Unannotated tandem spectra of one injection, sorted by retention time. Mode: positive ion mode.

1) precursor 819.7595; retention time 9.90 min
DOMINANT [50-100%]: 520.4403, 522.4594, 524.4708, 546.4581, 548.4725, 574.4883, 576.5036, 604.5356
MAJOR [20-50%]: 519.4359, 521.4553, 523.4706, 545.4554, 547.4688, 550.4891, 573.4882, 575.5026, 578.5200, 603.5320, 802.7015
MINOR [5-20%]: 313.2738, 339.2892, 340.2918, 549.4863, 577.5156, 602.5272, 784.6854
TRACE [0-5%]: 261.2206, 311.2570

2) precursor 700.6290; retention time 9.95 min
DOMINANT [50-100%]: 683.5970, 700.6199
MAJOR [20-50%]: 143.0165, 413.3091, 602.5148
MINOR [5-20%]: 580.5339
TRACE [0-5%]: 115.0215

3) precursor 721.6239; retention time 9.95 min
DOMINANT [50-100%]: 721.6163
MINOR [5-20%]: 59.0641, 369.3480, 451.2153, 580.5379
TRACE [0-5%]: 59.0757, 100.1158, 124.9366, 151.0801, 184.0662, 203.1843, 564.4404, 580.5068, 606.5336, 639.4858, 639.5113, 689.5969, 704.5945

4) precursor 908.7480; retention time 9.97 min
DOMINANT [50-100%]: 908.7530
MAJOR [20-50%]: 890.8254
MINOR [5-20%]: 610.5829, 891.7399
TRACE [0-5%]: 262.2511, 264.2690, 561.4813, 573.4860, 575.5195, 585.4733, 585.5035, 587.4933, 587.5160, 597.4969, 599.5007, 601.5090, 604.5986, 609.4893, 611.4968, 613.5076, 623.4943, 628.5956, 637.5159, 653.5419, 809.7934, 823.6644, 823.6906, 850.6636, 850.6829, 850.7137, 873.4440, 873.6984

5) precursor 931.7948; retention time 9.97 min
DOMINANT [50-100%]: 832.8016, 849.6889
MAJOR [20-50%]: 550.5549
MINOR [5-20%]: 532.5313, 568.5696, 814.7896, 873.7186, 896.8327, 914.8210
TRACE [0-5%]: 599.4944, 632.6254, 820.5191, 896.6480

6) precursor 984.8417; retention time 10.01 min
DOMINANT [50-100%]: 984.8367
MAJOR [20-50%]: 902.7286
MINOR [5-20%]: 899.7104, 926.7275
TRACE [0-5%]: 88.0782, 88.1141, 100.1118, 575.5160, 577.5256, 597.4830, 605.6040, 685.5500, 826.6996, 867.8398, 876.7071, 885.8349, 926.7802

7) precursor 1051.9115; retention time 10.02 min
DOMINANT [50-100%]: 1051.9116
MAJOR [20-50%]: 1033.9188
MINOR [5-20%]: 184.0725
TRACE [0-5%]: 264.2705, 769.6594, 795.6725, 1000.7952

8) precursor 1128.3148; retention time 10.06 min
DOMINANT [50-100%]: 1128.3094
MINOR [5-20%]: 355.0690, 429.0848
TRACE [0-5%]: 207.0312, 221.0835, 281.0498, 295.1024, 341.0158, 369.1221, 415.0337, 503.1045, 577.1228, 651.1416, 1095.2762, 1111.2856

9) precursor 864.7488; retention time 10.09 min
DOMINANT [50-100%]: 549.4866
MAJOR [20-50%]: 551.5048, 577.5171
MINOR [5-20%]: 88.1148, 847.7443
TRACE [0-5%]: 88.0779, 100.1120, 579.5339, 586.5982, 591.5103, 605.5560

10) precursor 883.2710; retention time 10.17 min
DOMINANT [50-100%]: 883.2724
MAJOR [20-50%]: 579.8212
MINOR [5-20%]: 578.8124, 580.8298, 581.8347, 610.8705, 611.8833, 612.8840, 877.7226
TRACE [0-5%]: 561.4939, 577.8088, 580.8057, 581.8126, 582.8329, 583.8403, 597.4802, 602.5312, 609.8489, 609.8757, 613.8930, 621.4951

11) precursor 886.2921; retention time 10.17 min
DOMINANT [50-100%]: 581.8337, 886.2927
MAJOR [20-50%]: 613.8902
MINOR [5-20%]: 580.8279, 582.8376, 867.8365
TRACE [0-5%]: 564.5044, 576.5098, 612.8839, 614.8965

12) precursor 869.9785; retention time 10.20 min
DOMINANT [50-100%]: 113.0980, 553.5105, 782.5322, 782.5818, 855.7397
MAJOR [20-50%]: 100.1154, 319.2310, 587.5933, 598.5787, 598.5991, 851.7971
MINOR [5-20%]: 577.5236

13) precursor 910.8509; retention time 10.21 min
DOMINANT [50-100%]: 589.5185, 892.8466
MAJOR [20-50%]: 563.5034, 601.5205, 611.5003, 625.5151, 893.7559
MINOR [5-20%]: 264.2684, 287.2400, 313.2538, 339.2906, 575.5000, 577.5156, 587.5012, 591.5400, 606.6183, 612.6089, 613.5148, 623.5038, 637.5156, 651.5405, 904.7414
TRACE [0-5%]: 203.1791, 262.2548, 269.2297, 325.2760, 337.2719, 603.5339, 615.5276, 639.5411, 875.7433

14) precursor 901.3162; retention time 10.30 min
DOMINANT [50-100%]: 578.5194, 579.5252
MAJOR [20-50%]: 577.5120, 600.4995, 601.5078, 626.5186, 627.5222, 883.7598, 901.3087
MINOR [5-20%]: 269.2258, 287.2358, 288.2380, 313.2699, 314.2728, 339.2867, 340.2939, 575.5049, 576.5016, 580.5223, 596.8562, 597.8627, 599.4975, 602.5132, 603.5215, 604.5295, 612.8803, 625.5112, 628.5192, 884.7594
TRACE [0-5%]: 203.1769, 289.2466, 552.4943, 553.5082, 605.5356, 865.7572, 884.7899

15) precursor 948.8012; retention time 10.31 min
DOMINANT [50-100%]: 948.7952
MINOR [5-20%]: 603.5304, 627.5299, 649.5140, 931.7645
TRACE [0-5%]: 116.1428, 203.1754, 269.2258, 287.2335, 311.2337, 339.2884, 341.3048, 601.5143, 625.5145, 629.5473, 647.4971, 651.5324, 675.5269, 843.8359, 945.7567

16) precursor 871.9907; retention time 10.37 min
DOMINANT [50-100%]: 264.2661, 575.5258, 589.5974, 598.5898, 600.5953, 784.5607
MAJOR [20-50%]: 236.2348, 265.2710, 600.4974
MINOR [5-20%]: 574.5723, 576.4684, 587.5925, 588.6063

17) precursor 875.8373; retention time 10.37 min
DOMINANT [50-100%]: 575.4996, 576.5030, 577.5144, 578.5177, 601.5149, 602.5187
MAJOR [20-50%]: 604.5334, 858.7582
MINOR [5-20%]: 263.2367, 603.5336, 840.7482, 872.9850
TRACE [0-5%]: 264.2402, 265.2521, 313.2734, 339.2887, 574.4890

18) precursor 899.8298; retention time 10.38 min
DOMINANT [50-100%]: 551.4997, 552.5042, 578.5182, 626.5195
MAJOR [20-50%]: 577.5177, 600.5044, 601.5161, 625.5140, 882.7588
MINOR [5-20%]: 287.2350, 313.2675, 314.2760, 575.5020, 576.5046, 579.5312, 580.5369, 598.4901, 599.5024, 602.5206, 603.5306, 604.5354
TRACE [0-5%]: 203.1784, 269.2268, 597.4818, 628.5395, 864.7512

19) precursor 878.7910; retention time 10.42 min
DOMINANT [50-100%]: 878.7952
MINOR [5-20%]: 577.5107, 578.5159, 579.5227, 580.5281, 581.5316, 603.5237, 604.5312, 605.5350
TRACE [0-5%]: 184.0721, 264.2500, 316.2923, 341.2903, 369.3544, 551.5004, 552.5146, 553.5109, 554.5045, 554.5291, 575.5009, 576.5036, 576.5292, 602.5191, 605.5745, 606.5457, 607.5340, 607.5585, 843.7599, 861.7714, 875.9918

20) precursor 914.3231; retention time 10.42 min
DOMINANT [50-100%]: 914.3265
MAJOR [20-50%]: 609.8666, 610.8707, 611.8775
MINOR [5-20%]: 612.8842, 613.8846
TRACE [0-5%]: 608.8600, 895.8665, 905.7571

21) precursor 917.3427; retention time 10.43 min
DOMINANT [50-100%]: 612.8840, 917.3427
MAJOR [20-50%]: 613.8907
MINOR [5-20%]: 611.8779
TRACE [0-5%]: 614.8933

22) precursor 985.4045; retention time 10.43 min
DOMINANT [50-100%]: 985.3963
MINOR [5-20%]: 88.1136, 100.1136, 102.1292
TRACE [0-5%]: 55.0566, 88.0774, 101.1151, 103.1317, 358.0629, 630.6015, 982.7211, 982.7930

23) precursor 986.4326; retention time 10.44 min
DOMINANT [50-100%]: 88.1137
MAJOR [20-50%]: 88.0774, 102.1258, 868.8569
MINOR [5-20%]: 100.1124, 627.5182

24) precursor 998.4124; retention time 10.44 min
DOMINANT [50-100%]: 998.4164
TRACE [0-5%]: 88.0787, 88.1133, 100.1136, 102.1315, 371.1048, 962.7190, 995.2333

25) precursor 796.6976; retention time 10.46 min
DOMINANT [50-100%]: 796.6951
MAJOR [20-50%]: 100.1132, 523.4720
MINOR [5-20%]: 184.0729, 551.4999
TRACE [0-5%]: 367.1956, 369.3522, 495.4365, 537.4874, 540.3888, 655.5735, 695.5772, 745.5001, 763.5140

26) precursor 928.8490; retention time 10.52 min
DOMINANT [50-100%]: 604.5345, 605.5416, 606.5523, 607.5551, 629.5389, 911.7928
MAJOR [20-50%]: 603.5298, 626.5193, 627.5275, 628.5368
MINOR [5-20%]: 287.2382, 288.2407, 289.2510, 339.2891, 340.2929, 341.3004, 578.5188, 579.5219, 625.5118, 654.5503, 655.5550, 893.7784
TRACE [0-5%]: 203.1801, 204.1827, 269.2259, 270.2320, 271.2413, 290.2591, 342.3095, 577.5176, 580.5381, 581.5349, 631.5623

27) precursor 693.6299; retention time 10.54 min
DOMINANT [50-100%]: 370.3560, 371.3585, 693.6243
MAJOR [20-50%]: 369.3523, 372.3633
TRACE [0-5%]: 217.1888

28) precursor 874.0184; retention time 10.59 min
DOMINANT [50-100%]: 574.5917, 576.5094, 600.5047
MAJOR [20-50%]: 369.3524, 574.4951, 575.5046, 578.5203, 600.5936, 600.6154, 601.5233, 602.5254, 758.5559, 856.7462, 856.8513
MINOR [5-20%]: 184.0739, 252.2666, 265.2693, 369.3750, 552.4983, 573.4848, 575.5215, 576.5392, 577.5177, 591.5388, 599.5128, 600.5491, 602.6139, 604.5385, 758.5774, 786.5934, 786.6206, 856.7175, 856.8349
TRACE [0-5%]: 259.2455, 313.2700, 602.4927

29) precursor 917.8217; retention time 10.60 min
DOMINANT [50-100%]: 917.8200
MINOR [5-20%]: 618.5534, 634.6498, 635.6516, 899.8977
TRACE [0-5%]: 59.0636, 264.2740, 265.2705, 591.5126, 592.5369, 593.5380, 601.5023, 602.5289, 603.5301, 604.5264, 604.5442, 605.5534, 609.5370, 612.8823, 613.9009, 616.6262, 617.5536, 617.6513, 619.5687, 620.5643, 630.5376, 633.6268, 633.6553, 646.5842, 652.6542, 653.6635, 822.4725, 881.7471, 900.7874

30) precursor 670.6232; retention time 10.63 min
DOMINANT [50-100%]: 370.3548, 371.3582, 372.3612, 670.6312
MAJOR [20-50%]: 373.3653
MINOR [5-20%]: 369.3518
TRACE [0-5%]: 162.1361

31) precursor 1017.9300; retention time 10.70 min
DOMINANT [50-100%]: 1017.9285
MAJOR [20-50%]: 369.3497
TRACE [0-5%]: 647.5728, 883.7650, 917.9141, 918.9028, 957.7419, 959.7929

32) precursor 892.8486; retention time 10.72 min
DOMINANT [50-100%]: 577.5167, 593.5449, 619.5599, 827.6562, 857.7097
MAJOR [20-50%]: 575.3764, 578.5195, 579.5247, 591.5380, 592.5392
MINOR [5-20%]: 323.0958, 549.4806, 603.5309, 604.5373, 605.5472, 606.5496, 607.5532, 617.5440, 618.5532, 621.5797, 647.5958, 815.6179, 845.6797, 875.6929, 875.7177
TRACE [0-5%]: 620.5626

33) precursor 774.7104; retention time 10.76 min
DOMINANT [50-100%]: 774.7126
MAJOR [20-50%]: 100.1127
TRACE [0-5%]: 83.0882, 184.0722, 345.2030, 346.2147, 370.3521, 715.4496

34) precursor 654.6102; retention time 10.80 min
DOMINANT [50-100%]: 369.3514
MAJOR [20-50%]: 367.3361
TRACE [0-5%]: 161.1358, 381.3503

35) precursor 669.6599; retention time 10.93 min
DOMINANT [50-100%]: 369.3520, 370.3555

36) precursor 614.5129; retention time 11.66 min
DOMINANT [50-100%]: 614.5160
MAJOR [20-50%]: 100.1132
MINOR [5-20%]: 579.3704
TRACE [0-5%]: 83.0871, 252.9845, 266.9963, 281.0143, 295.0292, 309.0472, 341.3002, 549.3281, 563.3455, 579.5358, 597.3881, 597.4514

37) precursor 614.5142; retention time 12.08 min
DOMINANT [50-100%]: 614.5140
MAJOR [20-50%]: 100.1130
MINOR [5-20%]: 281.0144, 563.3450, 579.3698
TRACE [0-5%]: 83.0878, 252.9798, 267.0016, 295.0302, 309.0454, 313.2725, 489.0524, 521.2530, 549.3269, 551.3137, 554.1973, 561.3538, 579.5255, 596.3964, 597.3787, 597.4435

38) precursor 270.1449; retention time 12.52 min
DOMINANT [50-100%]: 270.1470
MAJOR [20-50%]: 228.1377, 252.9729
MINOR [5-20%]: 74.0990, 83.0887, 84.0829, 88.1135, 99.0828, 100.1133, 127.0864, 169.0963, 183.1146, 184.9795, 197.1167, 198.1623, 209.9688, 210.1126, 236.0013, 252.1984, 253.1443, 253.1662
TRACE [0-5%]: 59.0649, 107.9676, 137.9813, 141.0677, 168.9308, 171.1513, 186.0896, 187.1420, 210.0021, 211.1060, 228.0966, 234.9384, 235.1743, 253.1106, 253.1216

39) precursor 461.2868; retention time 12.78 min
DOMINANT [50-100%]: 461.2838
MINOR [5-20%]: 88.1161, 100.1119, 355.2227, 356.9596, 373.0321, 373.2343, 378.1765, 378.2130, 400.9840, 401.2296
TRACE [0-5%]: 105.0302, 296.9559, 327.2331, 329.1213, 400.8930, 400.9297, 443.2133

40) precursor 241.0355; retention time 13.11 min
DOMINANT [50-100%]: 180.9782
MAJOR [20-50%]: 98.9758
MINOR [5-20%]: 140.0018, 241.0374
TRACE [0-5%]: 121.9669, 128.0914, 181.9849, 196.9643, 223.9768

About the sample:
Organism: Homo sapiens
Sample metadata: material: plasma; treatment: rest; method: reversed-phase LC-MS, positive mode, QTOF; clinical group: scleroderma with PAH
Study: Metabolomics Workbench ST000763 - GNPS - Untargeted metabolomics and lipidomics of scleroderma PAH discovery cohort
